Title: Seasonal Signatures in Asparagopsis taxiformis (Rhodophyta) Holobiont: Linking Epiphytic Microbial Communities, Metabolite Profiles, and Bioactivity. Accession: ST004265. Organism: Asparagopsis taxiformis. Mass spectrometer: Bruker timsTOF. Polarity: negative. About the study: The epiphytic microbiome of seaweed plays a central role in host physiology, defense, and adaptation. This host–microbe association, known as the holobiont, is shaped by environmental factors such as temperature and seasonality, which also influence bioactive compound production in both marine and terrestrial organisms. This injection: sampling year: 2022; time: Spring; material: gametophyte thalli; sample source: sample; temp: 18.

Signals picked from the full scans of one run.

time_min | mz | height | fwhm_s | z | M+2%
10.21 | 465.3580 | 2.5e3 | 19 | - | -
10.21 | 643.4615 | 2.4e3 | 13 | - | -
10.21 | 345.2825 | 2.1e3 | 57 | - | -
10.21 | 446.2424 | 1.4e3 | 8 | - | -
10.24 | 431.3526 | 4.1e3 | 11 | - | -
10.24 | 469.3903 | 3.7e3 | 23 | - | -
10.24 | 493.3456 | 1.7e3 | 21 | - | -
10.24 | 352.2056 | 1.7e3 | 36 | - | -
10.24 | 455.3734 | 1.5e3 | 15 | - | -
10.24 | 253.0935 | 1.5e3 | 15 | - | -
10.28 | 421.8324 | 5.2e3 | 8 | - | -
10.28 | 631.4615 | 5.2e3 | 17 | - | -
10.28 | 989.3685 | 3.6e3 | 9 | - | -
10.28 | 600.4838 | 2.5e3 | 11 | - | -
10.28 | 615.4655 | 2.3e3 | 28 | - | -
10.28 | 449.3641 | 2.1e3 | 19 | - | -
10.28 | 378.2971 | 1.7e3 | 36 | - | -
10.31 | 721.4995 | 5.2e3 | 58 | 1 | -
10.31 | 515.4138 | 4.7e3 | 8 | - | -
10.31 | 403.3244 | 4.1e3 | 139 | - | -
10.31 | 603.4665 | 3.6e3 | 25 | 1 | -
10.31 | 332.2955 | 2.7e3 | 19 | - | -
10.31 | 487.4005 | 2.4e3 | 68 | - | -
10.31 | 405.0370 | 2.1e3 | 15 | - | -
10.31 | 517.2854 | 2.0e3 | 40 | - | -
10.31 | 391.0218 | 2.0e3 | 11 | - | -
10.31 | 1013.6050 | 1.8e3 | 13 | - | -
10.34 | 367.3217 | 5.6e3 | 9 | - | -
10.34 | 567.4635 | 4.9e3 | 17 | 1 | -
10.34 | 441.3167 | 2.7e3 | 8 | - | -
10.34 | 437.3633 | 2.7e3 | 8 | - | -
10.34 | 697.4054 | 2.0e3 | 8 | - | -
10.34 | 556.3018 | 1.7e3 | 9 | - | -
10.34 | 197.0127 | 1.7e3 | 8 | - | -
10.34 | 569.2824 | 1.7e3 | 19 | - | -
10.37 | 216.8331 | 3.6e3 | 123 | - | -
10.37 | 597.4520 | 3.4e3 | 34 | - | -
10.37 | 471.4054 | 2.4e3 | 8 | - | -
10.37 | 751.4764 | 2.1e3 | 49 | - | -
10.37 | 679.2767 | 1.5e3 | 11 | - | -
10.37 | 724.5014 | 1.4e3 | 13 | - | -
10.40 | 478.3543 | 5.1e3 | 13 | - | -
10.40 | 561.4136 | 4.9e3 | 11 | - | -
10.40 | 749.4633 | 3.7e3 | 34 | 1 | -
10.40 | 682.5496 | 1.9e3 | 32 | - | -
10.40 | 689.3167 | 1.6e3 | 26 | - | -
10.43 | 723.4542 | 5.0e3 | 115 | 1 | -
10.43 | 647.4559 | 4.9e3 | 8 | - | -
10.43 | 405.3368 | 4.7e3 | 15 | - | -
10.43 | 525.3108 | 3.9e3 | 116 | 1 | -
10.43 | 489.3804 | 2.4e3 | 58 | - | -
10.43 | 915.5978 | 2.2e3 | 8 | - | -
10.43 | 218.8311 | 1.9e3 | 77 | - | -
10.43 | 467.3371 | 1.9e3 | 9 | - | -
10.43 | 843.5020 | 1.7e3 | 11 | - | -
10.47 | 756.5632 | 5.1e3 | 11 | - | -
10.47 | 299.0449 | 3.1e3 | 118 | - | -
10.47 | 867.5459 | 2.3e3 | 55 | - | -
10.47 | 746.3468 | 1.8e3 | 25 | - | -
10.47 | 732.3290 | 1.8e3 | 13 | - | -
10.50 | 753.4783 | 5.2e3 | 6 | - | -
10.50 | 297.0477 | 4.0e3 | 8 | - | -
10.50 | 739.4674 | 3.6e3 | 11 | - | -
10.50 | 692.5816 | 2.1e3 | 84 | - | -
10.50 | 367.2627 | 1.9e3 | 26 | - | -
10.50 | 850.5092 | 1.3e3 | 15 | - | -
10.53 | 323.2959 | 4.8e3 | 25 | - | -
10.53 | 461.3634 | 4.4e3 | 13 | - | -
10.53 | 707.5285 | 3.7e3 | 8 | - | -
10.53 | 127.0017 | 2.2e3 | 43 | - | -
10.53 | 648.3105 | 1.8e3 | 15 | - | -
10.56 | 607.4573 | 6.0e3 | 21 | 1 | -
10.56 | 669.4110 | 5.9e3 | 9 | 1 | -
10.56 | 611.3851 | 3.6e3 | 28 | - | -
10.56 | 757.4492 | 2.5e3 | 11 | - | -
10.56 | 600.4388 | 2.1e3 | 11 | - | -
10.56 | 508.4081 | 1.9e3 | 8 | - | -
10.56 | 214.8351 | 1.8e3 | 134 | - | -
10.59 | 671.4939 | 4.8e3 | 11 | - | -
10.59 | 781.4660 | 4.6e3 | 9 | - | -
10.59 | 837.5371 | 4.2e3 | 24 | 1 | -
10.59 | 719.4768 | 2.9e3 | 26 | - | -
10.59 | 735.4469 | 2.7e3 | 28 | - | -
10.59 | 507.3698 | 2.5e3 | 30 | - | -
10.59 | 645.5127 | 2.5e3 | 70 | - | -
10.59 | 736.2877 | 2.5e3 | 9 | - | -
10.59 | 695.4740 | 2.3e3 | 17 | - | -
10.59 | 508.3654 | 2.2e3 | 73 | - | -
10.59 | 751.5391 | 1.7e3 | 30 | - | -
10.62 | 621.4768 | 5.5e3 | 26 | - | -
10.62 | 182.9889 | 4.3e3 | 207 | - | -
10.62 | 595.4361 | 3.0e3 | 8 | - | -
10.62 | 492.3777 | 2.8e3 | 26 | - | -
10.62 | 328.2871 | 2.8e3 | 28 | - | -
10.62 | 344.2808 | 2.8e3 | 9 | - | -
10.62 | 313.2756 | 2.4e3 | 42 | - | -
10.62 | 467.2326 | 2.3e3 | 83 | - | -
10.62 | 605.4780 | 2.1e3 | 78 | - | -
10.62 | 691.2871 | 2.1e3 | 138 | - | -
10.62 | 523.3383 | 1.6e3 | 13 | - | -
10.65 | 617.4239 | 4.2e3 | 8 | - | -
10.65 | 721.5467 | 3.8e3 | 17 | 1 | -
10.65 | 490.3561 | 3.5e3 | 9 | - | -
10.65 | 582.4020 | 3.5e3 | 9 | - | -
10.65 | 734.3095 | 3.5e3 | 30 | - | -
10.65 | 282.2806 | 2.2e3 | 15 | - | -
10.65 | 449.3616 | 2.2e3 | 8 | - | -
10.65 | 725.4549 | 1.9e3 | 40 | - | -
10.65 | 421.1488 | 1.9e3 | 89 | - | -
10.65 | 689.4926 | 1.8e3 | 13 | - | -
10.65 | 736.5297 | 1.6e3 | 9 | - | -
10.65 | 730.4377 | 1.5e3 | 11 | - | -
10.65 | 602.4607 | 1.5e3 | 8 | - | -
10.69 | 503.3747 | 4.9e3 | 23 | - | -
10.69 | 523.3920 | 4.5e3 | 47 | - | -
10.69 | 756.5226 | 3.8e3 | 17 | 1 | -
10.69 | 568.3860 | 3.7e3 | 9 | - | -
10.69 | 489.3595 | 3.4e3 | 55 | - | -
10.69 | 455.4104 | 3.1e3 | 8 | - | -
10.69 | 717.4717 | 3.0e3 | 9 | - | -
10.69 | 365.2847 | 2.5e3 | 17 | - | -
10.69 | 563.4008 | 2.3e3 | 28 | - | -
10.69 | 773.6338 | 2.3e3 | 55 | - | -
10.69 | 991.3828 | 2.2e3 | 13 | - | -
10.69 | 853.5303 | 2.1e3 | 34 | - | -
10.69 | 487.2685 | 2.0e3 | 64 | - | -
10.69 | 276.8750 | 1.7e3 | 23 | - | -
10.69 | 131.9445 | 1.6e3 | 17 | - | -
10.72 | 659.4911 | 5.7e3 | 11 | - | -
10.72 | 409.3110 | 3.9e3 | 9 | - | -
10.72 | 419.1517 | 3.8e3 | 79 | - | -
10.72 | 539.3265 | 3.7e3 | 81 | 1 | -
10.72 | 485.2711 | 3.5e3 | 68 | - | -
10.72 | 487.3609 | 3.3e3 | 13 | - | -
10.72 | 622.5033 | 2.8e3 | 23 | - | -
10.72 | 506.3930 | 2.6e3 | 15 | - | -
10.72 | 549.4218 | 2.6e3 | 81 | - | -
10.72 | 477.3881 | 2.4e3 | 80 | - | -
10.72 | 711.5399 | 1.8e3 | 11 | - | -
10.75 | 611.3298 | 6.0e3 | 69 | - | -
10.75 | 859.5338 | 5.2e3 | 8 | - | -
10.75 | 561.4381 | 5.0e3 | 72 | - | -
10.75 | 397.3330 | 4.9e3 | 11 | - | -
10.75 | 730.6281 | 4.4e3 | 64 | 1 | -
10.75 | 719.5512 | 3.5e3 | 37 | - | -
10.75 | 780.5154 | 3.0e3 | 30 | - | -
10.75 | 706.5862 | 2.9e3 | 65 | - | -
10.75 | 585.3607 | 2.8e3 | 85 | - | -
10.75 | 866.5366 | 2.6e3 | 43 | - | -
10.75 | 717.5732 | 2.6e3 | 75 | - | -
10.75 | 598.3707 | 2.3e3 | 55 | - | -
10.75 | 578.4195 | 2.1e3 | 11 | - | -
10.75 | 528.4510 | 1.9e3 | 32 | - | -
10.75 | 446.2418 | 1.7e3 | 17 | - | -
10.78 | 821.6460 | 4.8e3 | 45 | 1 | 58
10.78 | 543.4452 | 4.1e3 | 11 | - | -
10.78 | 534.3035 | 3.8e3 | 7 | - | -
10.78 | 638.2879 | 3.6e3 | 13 | - | -
10.78 | 491.3225 | 3.4e3 | 34 | - | -
10.78 | 569.3292 | 3.4e3 | 63 | - | -
10.78 | 536.3540 | 3.1e3 | 44 | - | -
10.78 | 365.2187 | 3.0e3 | 61 | - | -
10.78 | 718.6106 | 2.7e3 | 36 | - | -
10.78 | 755.5283 | 2.6e3 | 63 | - | -
10.78 | 172.9582 | 2.4e3 | 49 | - | -
10.78 | 718.5770 | 2.4e3 | 30 | - | -
10.78 | 659.2940 | 2.3e3 | 11 | - | -
10.78 | 357.3195 | 2.2e3 | 55 | - | -
10.78 | 542.4430 | 2.2e3 | 13 | - | -
10.81 | 792.5435 | 4.6e3 | 43 | - | -
10.81 | 578.2692 | 4.2e3 | 13 | - | -
10.81 | 1173.7605 | 3.7e3 | 13 | 1 | -
10.81 | 723.4988 | 3.4e3 | 68 | 1 | -
10.81 | 689.5135 | 2.8e3 | 9 | - | -
10.81 | 852.5243 | 2.3e3 | 40 | - | -
10.81 | 707.4080 | 2.2e3 | 9 | - | -
10.81 | 697.4090 | 2.1e3 | 11 | - | -
10.81 | 707.5797 | 2.0e3 | 49 | - | -
10.81 | 699.5433 | 1.9e3 | 7 | - | -
10.81 | 691.5191 | 1.8e3 | 21 | - | -
10.81 | 253.0935 | 1.8e3 | 60 | - | -
10.81 | 625.3990 | 1.6e3 | 53 | - | -
10.84 | 686.5123 | 6.1e3 | 9 | - | -
10.84 | 527.4471 | 4.2e3 | 54 | - | -
10.84 | 612.3315 | 3.1e3 | 71 | - | -
10.84 | 681.4121 | 2.8e3 | 7 | - | -
10.84 | 613.3290 | 2.3e3 | 58 | - | -
10.84 | 596.3796 | 2.1e3 | 79 | - | -
10.87 | 675.4870 | 4.8e3 | 6 | - | -
10.87 | 657.4126 | 3.5e3 | 13 | - | -
10.87 | 425.1857 | 2.6e3 | 77 | - | -
10.90 | 717.4367 | 4.5e3 | 13 | 1 | -
10.90 | 453.3942 | 3.6e3 | 17 | - | -
10.90 | 237.0988 | 2.7e3 | 81 | - | -
10.90 | 311.1177 | 2.4e3 | 94 | - | -
10.90 | 680.3191 | 2.3e3 | 15 | - | -
10.90 | 569.2830 | 1.8e3 | 36 | - | -
10.93 | 383.3528 | 6.1e3 | 17 | - | -
10.93 | 354.3380 | 5.6e3 | 8 | - | -
10.93 | 821.5218 | 5.4e3 | 8 | - | -
10.93 | 597.3685 | 4.8e3 | 47 | - | -
10.93 | 414.3594 | 4.7e3 | 8 | - | -
10.93 | 221.0673 | 4.3e3 | 63 | - | -
10.93 | 725.4405 | 3.9e3 | 7 | - | -
10.93 | 479.3054 | 3.9e3 | 80 | - | -
10.93 | 771.5050 | 3.2e3 | 13 | - | -
10.93 | 383.1751 | 2.9e3 | 82 | - | -
10.93 | 531.3730 | 2.3e3 | 122 | - | -
10.93 | 502.4192 | 2.0e3 | 66 | - | -
10.93 | 669.6036 | 1.8e3 | 24 | - | -
10.97 | 682.3332 | 4.6e3 | 11 | - | -
10.97 | 793.5430 | 4.0e3 | 35 | - | -
10.97 | 411.3480 | 3.3e3 | 22 | - | -
10.97 | 845.6360 | 2.6e3 | 54 | - | -
10.97 | 755.5649 | 2.5e3 | 43 | - | -
10.97 | 311.1690 | 2.4e3 | 35 | - | -
10.97 | 846.6372 | 2.4e3 | 47 | - | -
10.97 | 187.8770 | 2.0e3 | 25 | - | -
10.97 | 715.4180 | 1.9e3 | 11 | - | -
10.97 | 218.8309 | 1.8e3 | 27 | - | -
11.00 | 755.4952 | 5.8e3 | 11 | - | -
11.00 | 655.4219 | 5.1e3 | 13 | - | -
11.00 | 788.6724 | 3.7e3 | 83 | - | -
11.00 | 735.5271 | 2.9e3 | 84 | - | -
11.00 | 515.2817 | 2.8e3 | 76 | - | -
11.00 | 669.3003 | 2.2e3 | 27 | - | -
11.00 | 433.2633 | 1.8e3 | 76 | - | -
11.00 | 368.3618 | 1.7e3 | 24 | - | -
11.00 | 419.3013 | 1.6e3 | 15 | - | -
11.03 | 288.7788 | 3.7e3 | 39 | - | -
11.03 | 741.4791 | 3.6e3 | 13 | - | -
11.03 | 717.6108 | 3.2e3 | 81 | - | -
11.03 | 629.2620 | 2.1e3 | 11 | - | -
11.03 | 643.2766 | 1.9e3 | 11 | - | -
11.03 | 196.8429 | 1.9e3 | 19 | - | -
11.03 | 583.2562 | 1.7e3 | 9 | - | -
11.03 | 606.4476 | 1.7e3 | 35 | - | -
11.03 | 129.0559 | 1.6e3 | 47 | - | -
11.03 | 679.2775 | 1.4e3 | 9 | - | -
11.06 | 759.5086 | 5.0e3 | 32 | 1 | 42
11.06 | 656.4606 | 4.7e3 | 69 | - | -
11.06 | 553.3626 | 4.4e3 | 74 | - | -
11.06 | 101.9338 | 4.3e3 | 59 | - | -
11.06 | 660.4967 | 4.0e3 | 7 | - | -
11.06 | 619.2325 | 2.9e3 | 13 | - | -
11.06 | 172.8432 | 2.9e3 | 52 | - | -
11.06 | 842.4941 | 2.4e3 | 32 | - | -
11.06 | 794.5401 | 2.4e3 | 17 | - | -
11.06 | 873.5029 | 1.8e3 | 11 | - | -
11.06 | 325.1848 | 1.7e3 | 36 | - | -
11.06 | 725.4535 | 1.7e3 | 22 | - | -
11.06 | 720.5541 | 1.6e3 | 28 | - | -
11.06 | 621.2309 | 1.6e3 | 9 | - | -
11.06 | 765.5574 | 1.6e3 | 15 | - | -
11.06 | 171.1026 | 1.4e3 | 20 | - | -
11.09 | 395.3529 | 5.1e3 | 13 | - | -
11.09 | 501.4170 | 4.7e3 | 66 | - | -
11.09 | 670.5258 | 3.4e3 | 15 | - | -
11.09 | 114.9493 | 3.3e3 | 32 | - | -
11.09 | 567.4632 | 2.7e3 | 20 | - | -
11.09 | 562.4416 | 2.1e3 | 84 | - | -
11.09 | 493.3894 | 2.1e3 | 27 | - | -
11.09 | 127.0014 | 2.1e3 | 29 | - | -
11.09 | 637.5227 | 1.9e3 | 11 | - | -
11.09 | 571.3267 | 1.6e3 | 20 | - | -
11.09 | 101.9243 | 1.6e3 | 15 | - | -
11.09 | 486.2729 | 1.5e3 | 18 | - | -
11.09 | 345.2827 | 1.3e3 | 16 | - | -
11.12 | 737.4691 | 4.6e3 | 78 | 1 | -
11.12 | 595.4945 | 4.2e3 | 22 | 1 | -
11.12 | 717.6108 | 3.2e3 | 81 | - | -
11.12 | 709.4899 | 3.0e3 | 44 | - | -
11.12 | 759.6182 | 2.9e3 | 77 | - | -
11.12 | 367.1624 | 2.7e3 | 134 | - | -
11.12 | 144.9649 | 2.4e3 | 137 | - | -
11.12 | 443.1419 | 2.3e3 | 82 | - | -
11.12 | 805.5463 | 2.0e3 | 11 | - | -
11.12 | 838.5407 | 2.0e3 | 17 | 1 | -
11.12 | 804.5013 | 1.9e3 | 22 | - | -
11.12 | 747.5466 | 1.8e3 | 37 | - | -
11.12 | 749.5431 | 1.8e3 | 32 | - | -
11.12 | 393.3375 | 1.7e3 | 9 | - | -
11.12 | 736.5288 | 1.6e3 | 26 | - | -
11.12 | 392.3114 | 1.6e3 | 20 | - | -
11.12 | 770.4920 | 1.4e3 | 21 | - | -
11.15 | 115.9207 | 5.0e3 | 55 | - | -
11.15 | 597.4524 | 4.6e3 | 10 | 1 | -
11.15 | 1043.4152 | 3.2e3 | 18 | - | -
11.15 | 141.0172 | 2.9e3 | 57 | - | -
11.15 | 852.5558 | 2.8e3 | 19 | - | -
11.15 | 1019.3709 | 2.5e3 | 7 | - | -
11.15 | 1029.4000 | 2.3e3 | 8 | - | -
11.15 | 827.5889 | 1.8e3 | 16 | - | -
11.15 | 1021.3680 | 1.7e3 | 7 | - | -
11.15 | 691.5197 | 1.5e3 | 15 | - | -
11.18 | 425.3638 | 5.8e3 | 12 | - | -
11.18 | 674.3950 | 3.2e3 | 11 | 1 | -
11.18 | 239.0942 | 1.9e3 | 47 | - | -
11.18 | 850.5072 | 1.7e3 | 18 | - | -
11.18 | 688.4578 | 1.5e3 | 22 | - | -
11.21 | 830.5995 | 4.2e3 | 8 | - | -
11.21 | 820.5707 | 4.0e3 | 8 | - | -
11.21 | 844.6156 | 3.8e3 | 6 | - | -
11.21 | 921.5782 | 3.1e3 | 8 | - | -
11.21 | 760.6197 | 2.1e3 | 28 | - | -
11.21 | 864.5229 | 1.9e3 | 24 | - | -
11.21 | 751.4809 | 1.7e3 | 10 | - | -
11.24 | 712.5423 | 2.3e3 | 11 | - | -
11.24 | 423.3480 | 2.3e3 | 17 | - | -
11.24 | 328.2935 | 2.2e3 | 46 | - | -
11.24 | 325.3119 | 2.2e3 | 13 | - | -
11.24 | 131.9446 | 2.1e3 | 40 | - | -
11.24 | 594.4764 | 2.1e3 | 6 | - | -
11.24 | 758.5413 | 2.1e3 | 12 | - | -
11.24 | 748.5144 | 2.0e3 | 6 | - | -
11.24 | 145.0326 | 1.3e3 | 8 | - | -
11.26 | 476.2762 | 4.6e3 | 9 | - | -
11.26 | 857.5413 | 4.1e3 | 9 | 1 | -
11.26 | 837.5362 | 3.6e3 | 20 | - | -
11.26 | 843.5254 | 3.6e3 | 14 | - | -
11.26 | 556.3015 | 2.4e3 | 9 | - | -
11.26 | 326.2704 | 2.1e3 | 11 | - | -
11.26 | 437.4000 | 2.0e3 | 12 | - | -
11.26 | 772.5579 | 1.9e3 | 12 | - | -
11.26 | 841.6037 | 1.9e3 | 39 | - | -
11.26 | 833.4951 | 1.8e3 | 6 | - | -
11.26 | 853.5628 | 1.6e3 | 20 | - | -
11.26 | 688.1563 | 1.4e3 | 9 | - | -
11.26 | 688.7463 | 1.3e3 | 7 | - | -
11.28 | 496.2824 | 3.7e3 | 8 | - | -
11.28 | 483.3478 | 2.6e3 | 5 | - | -
11.28 | 405.0370 | 2.5e3 | 8 | - | -
11.28 | 680.3182 | 2.4e3 | 13 | - | -
11.28 | 827.5066 | 2.4e3 | 20 | - | -
11.28 | 391.0215 | 1.9e3 | 8 | - | -
11.28 | 666.3039 | 1.8e3 | 8 | - | -
11.31 | 379.3217 | 4.0e3 | 11 | - | -
11.33 | 624.5211 | 3.2e3 | 7 | - | -
11.33 | 423.4208 | 2.6e3 | 31 | - | -
11.33 | 947.5940 | 2.5e3 | 8 | - | -
11.33 | 660.4983 | 2.3e3 | 6 | - | -
11.33 | 670.5263 | 2.2e3 | 5 | - | -
11.33 | 630.4857 | 1.7e3 | 4 | - | -
11.35 | 933.5800 | 2.1e3 | 4 | - | -
11.35 | 684.5422 | 2.0e3 | 5 | - | -
11.35 | 594.5107 | 1.4e3 | 4 | - | -
11.36 | 217.8546 | 1.5e3 | 13 | - | -
11.38 | 793.5111 | 4.1e3 | 18 | 1 | -
11.38 | 783.4834 | 2.5e3 | 14 | - | -
11.38 | 712.5632 | 1.9e3 | 7 | - | -
11.38 | 410.3715 | 1.5e3 | 5 | - | -
11.40 | 719.4898 | 2.4e3 | 13 | - | -
11.40 | 502.3747 | 1.6e3 | 5 | - | -
11.42 | 674.2877 | 1.3e3 | 5 | - | -
11.45 | 732.4064 | 1.9e3 | 7 | - | -
11.45 | 733.4678 | 1.2e3 | 9 | - | -
11.47 | 973.5659 | 4.5e3 | 12 | 1 | 53
11.47 | 695.4275 | 3.0e3 | 13 | 1 | -
11.47 | 720.2955 | 2.7e3 | 12 | - | -
11.47 | 197.9018 | 1.5e3 | 35 | - | -
11.49 | 937.5893 | 4.0e3 | 11 | 1 | -
11.49 | 405.3377 | 2.1e3 | 7 | - | -
11.51 | 325.3112 | 1.5e3 | 8 | - | -
11.53 | 237.9160 | 3.0e3 | 26 | - | -
11.55 | 356.8486 | 3.6e3 | 30 | - | -
11.55 | 546.4533 | 2.2e3 | 5 | - | -
11.55 | 316.8895 | 1.8e3 | 25 | - | -
11.56 | 376.8563 | 3.0e3 | 24 | - | -
11.56 | 668.3182 | 1.8e3 | 8 | - | -
11.58 | 378.8522 | 2.9e3 | 20 | - | -
11.58 | 239.9118 | 2.6e3 | 19 | - | -
11.58 | 676.2692 | 1.8e3 | 18 | - | -
11.58 | 234.9210 | 1.5e3 | 15 | - | -
11.60 | 380.8481 | 2.1e3 | 18 | - | -
11.60 | 663.4476 | 1.6e3 | 9 | - | -
11.63 | 154.9475 | 2.7e3 | 26 | - | -
11.63 | 123.9692 | 1.7e3 | 11 | - | -
11.65 | 176.9495 | 3.1e3 | 32 | - | -
11.65 | 411.2572 | 2.3e3 | 15 | - | -
11.65 | 156.9436 | 2.0e3 | 23 | - | -
11.65 | 440.8135 | 1.7e3 | 11 | - | -
11.65 | 163.0965 | 1.4e3 | 7 | - | -
11.65 | 321.8801 | 1.2e3 | 8 | - | -
11.67 | 690.2838 | 5.6e3 | 26 | - | -
11.67 | 298.8791 | 4.2e3 | 14 | - | -
11.67 | 202.8911 | 3.1e3 | 13 | - | -
11.67 | 284.2605 | 2.5e3 | 25 | - | -
11.67 | 322.8772 | 2.2e3 | 15 | - | -
11.67 | 174.9539 | 1.8e3 | 8 | - | -
11.69 | 100.9679 | 3.8e3 | 18 | - | -
11.69 | 382.8425 | 2.2e3 | 14 | - | -
11.69 | 384.8371 | 2.1e3 | 10 | - | -
11.69 | 358.8452 | 1.9e3 | 19 | - | -
11.69 | 442.8104 | 1.4e3 | 8 | - | -
11.72 | 511.1819 | 3.0e3 | 14 | 1 | -
11.72 | 242.9037 | 1.7e3 | 9 | - | -
11.72 | 500.7799 | 1.4e3 | 9 | - | -
11.74 | 416.8147 | 6.0e3 | 19 | 1 | 76
11.74 | 300.8752 | 3.7e3 | 14 | - | -
11.74 | 360.8392 | 3.2e3 | 13 | - | -
